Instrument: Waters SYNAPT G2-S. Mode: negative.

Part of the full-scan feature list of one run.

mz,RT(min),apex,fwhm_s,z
116.051,3.65,1.6e3,5,-
333.040,3.65,1.4e3,7,-
212.002,3.65,1.2e3,9,-
261.041,3.65,1.1e3,6,-
429.025,3.65,1.0e3,6,-
611.007,3.65,9.0e2,9,-
142.067,3.65,8.7e2,5,-
159.093,3.65,8.6e2,7,-
536.999,3.65,7.7e2,6,-
469.015,3.65,7.3e2,5,-
315.095,3.65,7.1e2,5,-
678.993,3.65,6.6e2,5,-
355.023,3.65,4.9e2,6,-
672.977,3.65,4.7e2,8,-
287.034,3.67,1.8e3,7,-
508.204,3.67,1.7e3,4,-
543.018,3.67,1.2e3,13,-
401.028,3.67,9.4e2,6,-
158.082,3.67,7.4e2,12,-
388.960,3.67,6.5e2,4,-
507.183,3.67,4.8e2,6,-
497.016,3.67,4.6e2,7,-
264.088,3.70,6.7e2,9,-
269.066,3.71,6.3e2,6,-
157.012,3.71,6.2e2,11,-
337.053,3.71,4.9e2,7,-
237.979,3.73,1.7e3,5,-
410.154,3.73,1.2e3,5,-
176.036,3.73,7.1e2,6,-
253.119,3.73,5.8e2,7,-
339.867,3.75,1.7e3,247,-
126.002,3.75,1.4e3,4,-
169.993,3.75,9.3e2,5,-
428.097,3.75,8.3e2,4,-
529.789,3.75,6.2e2,6,-
309.094,3.76,6.9e2,6,1
254.917,3.78,5.4e2,13,-
309.145,3.78,4.2e2,9,-
146.025,3.80,6.6e2,17,-
147.033,3.82,1.4e3,6,-
157.087,3.82,5.9e2,6,-
225.076,3.82,5.3e2,3,-
289.113,3.82,4.9e2,7,-
203.033,3.83,7.3e2,6,-
308.099,3.83,4.3e2,27,-
254.926,3.83,4.2e2,11,-
259.130,3.85,2.6e3,15,1
349.099,3.85,2.4e3,14,1
128.035,3.85,1.4e3,10,-
417.086,3.85,8.6e2,9,-
485.074,3.85,6.6e2,6,-
343.082,3.85,5.5e2,16,-
360.913,3.88,7.1e2,34,-
272.881,3.90,5.0e2,7,-
313.085,3.90,4.8e2,5,-
382.897,3.90,4.2e2,10,-
415.230,3.93,1.6e3,5,-
261.979,3.93,1.4e3,5,-
307.085,3.95,1.1e3,10,-
382.948,3.95,9.9e2,4,-
360.966,3.95,9.9e2,4,-
450.936,3.95,6.0e2,5,-
329.070,3.95,4.8e2,10,-
245.012,3.96,2.3e3,6,1
309.096,3.96,5.7e2,6,-
241.107,3.96,4.9e2,7,-
266.994,3.98,1.1e3,6,-
562.093,3.98,6.0e2,6,-
272.015,4.00,2.4e3,5,-
138.056,4.00,2.1e3,5,-
204.029,4.00,1.7e3,4,-
246.099,4.00,1.3e3,6,-
340.003,4.00,7.1e2,7,-
407.990,4.00,5.5e2,4,-
258.038,4.03,1.8e3,6,-
144.046,4.03,5.5e2,10,-
190.051,4.06,8.7e2,5,-
326.027,4.06,4.7e2,5,-
358.053,4.08,4.7e2,6,-
315.096,4.10,3.6e3,4,1
293.114,4.10,1.7e3,6,-
383.083,4.10,1.4e3,7,-
275.103,4.10,1.0e3,4,-
451.069,4.10,6.3e2,7,-
395.038,4.15,9.6e2,4,-
674.309,4.15,6.1e2,9,-
334.022,4.15,5.2e2,5,-
223.109,4.15,4.3e2,5,-
433.113,4.16,3.6e3,6,1
463.026,4.16,5.7e2,4,-
293.162,4.16,4.3e2,5,-
293.078,4.18,8.8e2,7,-
368.167,4.18,7.1e2,4,-
188.093,4.18,6.4e2,11,-
244.883,4.18,5.6e2,19,-
364.002,4.20,2.7e3,5,1
453.971,4.20,1.6e3,5,-
289.998,4.20,1.4e3,7,-
431.990,4.20,1.3e3,5,-
385.984,4.20,1.1e3,5,-
